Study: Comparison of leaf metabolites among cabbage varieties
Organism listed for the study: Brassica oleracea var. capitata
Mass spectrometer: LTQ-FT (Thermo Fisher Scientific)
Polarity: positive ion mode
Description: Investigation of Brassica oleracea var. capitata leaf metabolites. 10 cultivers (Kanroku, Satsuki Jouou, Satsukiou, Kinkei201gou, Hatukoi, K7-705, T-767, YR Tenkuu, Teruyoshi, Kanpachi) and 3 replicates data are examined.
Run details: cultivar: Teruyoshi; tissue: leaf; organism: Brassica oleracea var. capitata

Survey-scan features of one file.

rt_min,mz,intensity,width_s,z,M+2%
13.44,1147.755,1.7e4,60,-,-
13.44,381.035,1.6e4,8,-,-
13.44,195.087,1.2e4,46,-,-
13.47,268.061,1.3e4,28,-,-
13.47,294.264,7.2e3,14,-,-
13.51,551.351,1.9e4,24,-,-
13.51,811.877,6.3e3,43,-,-
13.54,508.148,1.5e4,16,-,-
13.54,540.603,6.1e3,38,-,-
13.63,541.281,1.6e4,38,-,-
13.63,380.038,1.0e4,31,-,-
13.63,611.276,5.5e3,15,-,-
13.66,224.185,1.3e4,13,-,-
13.69,381.035,1.8e4,15,-,-
13.69,320.133,1.3e4,6,-,-
13.69,810.954,6.1e3,59,-,-
13.72,337.160,8.4e3,15,-,-
13.72,811.441,6.1e3,23,-,-
13.76,143.118,7.8e3,64,-,-
13.76,612.289,6.9e3,30,-,-
13.76,1101.736,5.8e3,21,-,-
13.81,320.134,1.8e4,7,-,-
13.81,224.185,1.4e4,20,-,-
13.81,294.263,9.4e3,28,-,-
13.81,1104.704,5.8e3,19,-,-
13.84,381.035,1.9e4,9,-,-
13.84,198.185,1.1e4,41,-,-
13.84,391.284,1.1e4,30,-,-
13.87,810.346,4.3e3,13,-,-
13.91,379.043,6.8e3,47,-,-
13.91,818.395,6.5e3,38,-,-
13.94,1118.644,1.1e4,116,-,-
13.94,222.037,8.2e3,43,-,-
13.98,551.351,1.9e4,33,-,-
13.98,381.035,1.9e4,15,-,-
13.98,1148.758,8.5e3,29,-,-
14.03,274.006,1.3e4,47,-,-
14.03,268.061,8.6e3,15,-,-
14.06,611.277,7.4e3,26,-,-
14.06,609.234,5.4e3,37,-,-
14.10,380.037,8.9e3,47,-,-
14.13,249.206,1.9e4,24,-,-
14.13,1140.654,8.0e3,51,-,-
14.13,519.170,7.5e3,20,-,-
14.16,324.207,9.8e3,57,-,-
14.20,489.160,3.4e4,11,-,-
14.20,382.029,1.4e4,19,-,-
14.20,552.355,5.6e3,13,-,-
14.25,320.133,2.3e4,11,-,-
14.25,1119.650,7.8e3,33,-,-
14.25,223.538,7.5e3,17,-,-
14.28,1120.727,3.2e4,114,-,-
14.28,337.160,1.9e4,9,-,-
14.28,381.035,1.6e4,11,-,-
14.28,224.185,1.4e4,17,-,-
14.28,224.012,9.6e3,28,-,-
14.28,199.029,8.0e3,37,-,-
14.32,1146.753,2.4e4,40,1,-
14.32,365.191,1.7e4,10,-,-
14.32,308.000,8.3e3,13,-,-
14.32,469.347,8.0e3,17,-,-
14.35,474.106,3.6e4,8,-,-
14.35,320.134,2.6e4,9,-,-
14.35,391.284,1.0e4,20,-,-
14.35,143.118,8.5e3,44,-,-
14.38,224.185,1.1e4,12,-,-
14.38,612.288,8.3e3,18,-,-
14.38,235.174,4.1e3,22,-,-
14.38,610.305,4.0e3,11,-,-
14.42,413.198,1.6e4,9,-,-
14.47,412.192,3.1e4,8,-,-
14.47,163.089,2.9e4,13,-,-
14.47,198.185,1.5e4,19,-,-
14.49,380.236,2.1e4,10,-,-
14.49,1125.683,8.7e3,51,-,-
14.52,811.376,1.6e4,293,-,-
14.55,146.063,3.6e4,14,-,-
14.55,163.088,1.7e4,14,-,-
14.55,379.029,9.7e3,41,-,-
14.55,274.007,9.2e3,10,-,-
14.58,380.236,2.3e4,9,-,-
14.58,223.537,1.1e4,23,-,-
14.60,146.063,3.7e4,12,-,-
14.60,754.336,3.1e4,9,-,-
14.60,308.146,2.5e4,8,-,-
14.60,818.412,1.9e4,145,-,-
14.60,521.094,1.4e4,14,-,-
14.60,207.159,8.1e3,19,-,-
14.63,1139.648,1.7e4,17,1,-
14.63,266.228,6.5e3,130,-,-
14.65,1266.771,3.6e4,9,1,-
14.65,610.274,1.9e4,14,-,-
14.70,811.400,2.4e4,32,-,-
14.70,223.534,1.2e4,37,-,-
14.75,207.115,2.5e4,13,-,-
14.86,429.131,3.7e4,7,-,-
14.86,385.106,2.7e4,9,-,-
14.86,198.185,1.2e4,9,-,-
14.86,811.903,1.2e4,33,-,-
14.86,324.207,9.8e3,9,-,-
14.93,1102.618,7.8e3,21,-,-
14.96,235.183,2.6e4,14,-,-
14.96,1119.647,9.3e3,14,-,-
14.96,224.012,8.0e3,26,-,-
14.99,818.914,1.4e4,37,-,-
14.99,1121.730,8.0e3,30,-,-
15.02,607.264,1.0e4,22,-,-
15.02,391.284,8.2e3,16,-,-
15.02,221.092,6.9e3,14,-,-
15.06,220.116,2.8e4,8,-,-
15.06,224.185,1.2e4,10,-,-
15.10,346.095,3.3e4,6,-,-
15.10,294.263,1.1e4,18,-,-
15.10,810.954,7.3e3,23,-,-
15.13,378.039,3.1e4,86,-,-
15.13,220.117,1.6e4,8,-,-
15.13,274.006,8.7e3,45,-,-
15.16,811.439,6.0e3,20,-,-
15.19,412.195,1.2e4,9,-,-
15.19,267.236,7.0e3,46,-,-
15.19,540.928,4.4e3,18,-,-
15.22,354.070,3.5e4,7,-,-
15.22,746.234,1.8e4,7,-,-
15.22,381.035,1.8e4,18,1,-
15.22,1125.683,8.8e3,30,-,-
15.26,318.154,2.3e4,8,-,-
15.26,224.185,1.6e4,12,-,-
15.29,541.281,1.5e4,79,-,-
15.33,506.187,2.1e4,9,-,-
15.33,381.035,1.9e4,22,-,-
15.33,391.283,8.0e3,20,-,-
15.33,143.118,7.2e3,44,-,-
15.37,266.228,7.3e3,105,-,-
15.40,503.187,3.6e4,10,-,-
15.40,378.017,4.1e3,25,-,-
15.43,224.185,1.4e4,13,-,-
15.43,308.000,9.1e3,36,-,-
15.43,818.368,4.4e3,20,-,-
15.47,391.283,1.1e4,19,-,-
15.47,612.288,8.8e3,26,-,-
15.50,811.877,7.6e3,102,-,-
15.50,143.118,6.5e3,18,-,-
15.50,611.264,4.4e3,29,-,-
15.55,551.351,2.5e4,72,2,-
15.58,1118.766,8.2e3,33,-,-
15.62,199.029,1.0e4,26,-,-
15.62,199.108,8.2e3,13,-,-
15.62,376.020,4.7e3,39,-,-
15.65,198.185,1.2e4,40,-,-
15.68,381.035,2.2e4,31,-,-
15.68,442.207,2.1e4,10,-,-
15.68,224.011,6.4e3,33,-,-
15.68,657.265,6.3e3,10,-,-
15.71,224.185,1.3e4,18,-,-
15.71,611.276,6.4e3,29,-,-
15.74,609.291,3.4e4,599,-,-
15.82,382.029,1.6e4,112,-,-
15.82,1119.794,5.0e3,17,-,-
15.85,249.206,1.7e4,22,-,-
15.85,195.087,1.2e4,48,-,-
15.85,391.283,1.1e4,18,-,-
15.85,540.604,9.7e3,44,-,-
15.85,1119.765,5.7e3,15,-,-
15.88,308.000,9.5e3,13,-,-
15.88,812.417,9.5e3,81,-,-
15.88,811.440,7.8e3,27,-,-
15.88,379.044,6.4e3,62,-,-
15.88,172.133,6.2e3,24,-,-
15.92,223.535,9.7e3,70,-,-
15.92,469.339,8.6e3,29,-,-
15.95,1120.727,3.3e4,114,1,-
15.95,324.207,1.4e4,19,-,-
15.95,309.997,1.1e4,87,-,-
15.95,378.017,4.7e3,31,-,-
16.04,235.182,3.5e4,9,-,-
16.04,1148.759,8.8e3,30,-,-
16.07,551.351,2.4e4,60,-,-
16.07,249.206,1.7e4,18,-,-
16.07,439.085,1.3e4,6,-,-
16.10,392.148,3.0e4,11,-,-
16.10,811.902,8.2e3,33,-,-
16.14,324.093,2.7e4,9,-,-
16.14,456.113,2.2e4,9,-,-
16.14,224.185,1.7e4,20,-,-
16.14,1125.682,8.2e3,21,-,-
16.14,308.269,5.7e3,39,-,-
16.17,1146.752,2.6e4,103,1,-
16.17,612.289,1.1e4,15,-,-
16.17,207.159,6.9e3,48,-,-
16.22,381.035,1.9e4,13,-,-
16.22,195.087,1.2e4,50,-,-
16.22,1102.620,6.8e3,83,-,-
16.22,142.097,6.4e3,81,-,-
16.22,818.394,4.9e3,20,-,-
16.26,469.347,7.4e3,67,-,-
16.26,268.061,7.1e3,13,-,-
16.29,249.206,1.5e4,28,-,-
16.33,1139.652,9.0e3,15,1,-
16.36,610.273,1.8e4,135,-,-
16.36,274.006,1.1e4,39,-,-
16.39,382.029,1.6e4,21,-,-
16.39,267.236,7.4e3,28,-,-
16.44,381.035,2.1e4,21,-,-
16.44,224.185,1.6e4,27,-,-
16.44,541.280,1.0e4,23,-,-
16.44,495.114,8.2e3,17,-,-
16.48,198.185,1.4e4,17,-,-
16.48,540.926,6.3e3,29,-,-
16.51,308.000,1.4e4,13,-,-
16.54,1104.704,1.1e4,21,-,-
16.57,294.264,1.1e4,34,-,-
16.57,810.937,1.0e4,46,-,-
16.60,963.376,3.4e4,12,1,-
16.60,987.462,2.6e4,12,2,-
16.60,733.155,1.7e4,8,-,-
16.60,372.120,1.2e4,12,-,-
16.60,372.126,1.1e4,12,-,-
16.63,198.185,1.0e4,11,-,-
16.63,834.406,9.5e3,18,-,-
16.63,607.264,8.5e3,42,-,-
16.68,391.284,1.1e4,70,-,-
16.68,235.173,5.6e3,29,-,-
16.71,236.186,6.4e3,38,-,-
16.71,640.286,5.9e3,33,-,-
16.75,1101.736,8.2e3,13,-,-
16.78,811.878,7.5e3,27,-,-
16.81,811.918,3.0e4,217,-,-
16.81,1119.648,8.9e3,20,-,-
16.85,1146.752,2.1e4,15,1,-
16.85,470.356,1.9e4,30,-,-
16.85,382.029,1.8e4,20,-,-
16.85,811.439,6.9e3,38,-,-
16.90,224.185,1.6e4,27,-,-
16.90,610.295,1.1e4,35,-,-
16.90,1121.728,1.1e4,33,-,-
16.90,1123.597,5.6e3,19,-,-
16.90,252.217,5.3e3,15,-,-
16.93,381.035,2.0e4,27,-,-
16.93,207.159,8.3e3,15,-,-
16.93,610.305,7.7e3,145,-,-
16.93,142.097,6.5e3,24,-,-
16.97,382.029,1.4e4,10,-,-
16.97,493.116,8.4e3,29,-,-
17.00,811.902,9.8e3,19,-,-
17.00,379.043,6.0e3,21,-,-
17.03,1140.653,8.6e3,15,-,-
17.03,380.041,6.5e3,32,-,-
17.03,810.954,5.1e3,23,-,-
17.06,612.208,2.1e4,34,-,-
17.06,223.535,1.2e4,41,-,-
17.06,541.281,1.1e4,32,-,-
17.06,195.087,1.1e4,33,-,-
17.09,810.874,3.5e4,305,-,-
17.09,199.029,1.1e4,89,-,-
17.14,380.037,1.1e4,25,-,-
17.14,143.118,7.4e3,78,-,-
17.14,266.227,6.9e3,50,-,-
17.17,249.206,1.8e4,29,-,-
17.17,382.029,1.8e4,31,-,-
17.20,689.966,9.1e3,14,-,-
17.20,449.076,8.5e3,11,-,-
17.23,1265.232,3.5e4,7,-,-
17.23,498.169,3.3e4,9,-,-
17.23,914.103,2.7e4,9,-,-
17.23,948.209,2.7e4,12,-,-
17.23,249.206,2.5e4,17,-,-
17.23,914.134,2.5e4,9,-,-
17.23,834.182,2.5e4,7,1,-
17.23,931.128,2.2e4,12,-,-
17.23,957.108,2.0e4,9,-,-
17.23,834.155,1.6e4,8,-,-
17.23,198.185,1.5e4,22,-,-
17.26,555.053,3.5e4,14,-,-
17.26,1034.445,3.4e4,12,2,-
17.26,931.161,2.2e4,9,-,-
17.26,449.055,1.9e4,12,-,-
17.26,483.134,1.0e4,14,-,-
17.26,207.159,9.1e3,28,-,-
17.29,968.074,9.2e3,12,-,-
17.32,483.106,2.5e4,16,-,-
17.32,1074.367,2.0e4,16,-,-
17.32,324.207,8.6e3,37,-,-
17.37,381.035,2.4e4,24,-,-
17.37,223.535,1.0e4,28,-,-
17.44,818.913,8.9e3,11,-,-
17.51,1146.752,2.3e4,15,1,-
17.51,198.185,1.3e4,9,-,-
17.54,1119.648,1.1e4,29,-,-
17.59,541.281,1.1e4,29,-,-
17.59,1101.737,7.6e3,18,-,-
17.62,223.536,9.2e3,23,-,-
17.62,198.183,4.9e3,15,-,-
17.66,319.151,3.6e4,8,-,-
17.66,381.035,2.2e4,8,-,-
17.66,374.141,1.1e4,8,-,-
17.69,224.185,1.8e4,33,-,-
17.69,142.097,6.9e3,26,-,-
17.72,876.258,2.5e4,11,-,-
17.72,382.029,1.5e4,11,-,-
17.72,610.274,1.5e4,31,-,-
17.76,143.118,8.3e3,49,-,-
17.76,810.953,5.4e3,63,-,-
17.84,540.946,3.3e4,60,-,-
17.84,1146.752,2.8e4,26,-,-
17.84,195.087,1.1e4,32,-,-
17.84,309.997,8.6e3,54,-,-
17.84,235.173,6.4e3,110,-,-
17.84,1119.766,4.7e3,32,-,-
17.88,381.035,2.4e4,13,-,-
17.88,308.000,1.4e4,88,-,-
17.88,469.339,6.9e3,26,-,-
17.91,551.351,2.1e4,20,2,-
17.91,199.029,1.3e4,56,-,-
17.91,235.157,3.7e3,24,-,-
17.94,531.170,2.8e4,9,-,-
17.94,470.356,2.4e4,73,-,-
17.94,249.206,1.6e4,13,-,-
17.98,382.029,2.0e4,40,-,-
17.98,1118.764,8.1e3,42,-,-
18.03,381.035,2.4e4,59,-,-
18.03,812.414,1.1e4,48,-,-
18.03,324.207,1.1e4,38,-,-
18.03,142.097,7.0e3,27,-,-
18.03,611.262,5.1e3,15,-,-
18.06,579.269,7.6e3,22,-,-
18.06,1123.595,5.8e3,35,-,-
18.10,1147.756,2.2e4,23,1,-
18.10,249.206,1.6e4,8,-,-
18.13,541.281,1.5e4,56,-,-
18.20,811.878,7.3e3,56,-,-
18.24,386.047,3.4e4,11,-,-
18.24,386.041,2.7e4,9,-,-
18.24,252.217,6.3e3,16,-,-
18.28,811.902,1.1e4,39,-,-
18.28,172.133,6.4e3,14,-,-
18.31,224.185,1.6e4,43,-,-
18.31,610.274,1.4e4,17,-,-
18.31,195.087,1.1e4,31,-,-
18.31,612.288,7.6e3,20,-,-
18.34,339.100,3.4e4,9,-,-
18.34,356.133,1.9e4,9,-,-
18.37,198.185,1.3e4,58,-,-
18.37,609.234,7.5e3,56,-,-
18.40,355.099,3.4e4,14,-,-
18.43,294.264,1.1e4,52,-,-
18.47,344.116,3.1e4,8,-,-
18.47,308.000,1.4e4,21,-,-
18.47,495.114,1.3e4,15,-,-
18.50,380.037,1.1e4,25,-,-
18.50,239.212,7.1e3,28,-,-
18.50,657.265,5.1e3,13,-,-
18.53,406.164,1.4e4,28,-,-
18.53,224.185,1.4e4,14,-,-
18.56,249.206,1.8e4,37,-,-
18.56,1495.758,1.6e4,41,-,-
18.56,1123.600,9.0e3,21,-,-
18.59,700.250,3.1e4,8,-,-
18.59,812.416,1.1e4,8,-,-
18.59,207.159,5.8e3,13,-,-
18.63,198.184,9.5e3,13,-,-
18.63,1118.765,7.8e3,24,-,-
18.66,324.206,9.6e3,24,-,-
18.66,1101.735,9.5e3,24,-,-
18.71,294.264,1.1e4,13,-,-
18.74,549.042,2.1e4,9,-,-
18.74,574.024,1.9e4,11,-,-
18.74,479.064,1.7e4,9,-,-
18.74,142.097,8.5e3,40,-,-
18.74,811.878,6.6e3,28,-,-
18.78,1049.450,1.9e4,9,2,-
18.78,1101.764,5.6e3,26,-,-
18.78,381.026,5.6e3,20,-,-
18.81,308.000,1.2e4,67,-,-
18.81,377.048,5.3e3,35,-,-
18.84,470.091,1.4e4,7,-,-
18.84,198.185,1.2e4,24,-,-
18.84,378.017,5.5e3,49,-,-
18.89,387.127,3.4e4,9,-,-
18.89,457.124,2.4e4,13,-,-
18.93,457.114,1.9e4,8,-,-
18.96,142.097,8.4e3,50,-,-
19.00,812.419,1.1e4,11,-,-
19.00,811.439,7.0e3,80,-,-
19.06,332.164,2.1e4,9,-,-
19.06,380.037,1.3e4,67,-,-
19.11,224.185,1.9e4,44,-,-
19.11,239.212,7.2e3,20,-,-
19.14,1495.762,1.3e4,54,-,-
19.14,223.530,9.7e3,41,-,-
19.14,609.232,5.8e3,13,-,-
19.18,143.118,9.4e3,117,-,-
19.21,641.270,1.4e4,17,-,-
19.21,834.407,1.0e4,18,-,-
19.21,811.876,7.9e3,41,-,-
19.21,469.339,6.7e3,23,-,-
19.24,249.206,1.6e4,48,-,-
19.28,570.217,1.9e4,23,-,-
19.28,198.185,8.3e3,23,-,-
19.28,381.026,4.5e3,16,-,-
19.33,225.075,2.5e4,6,-,-
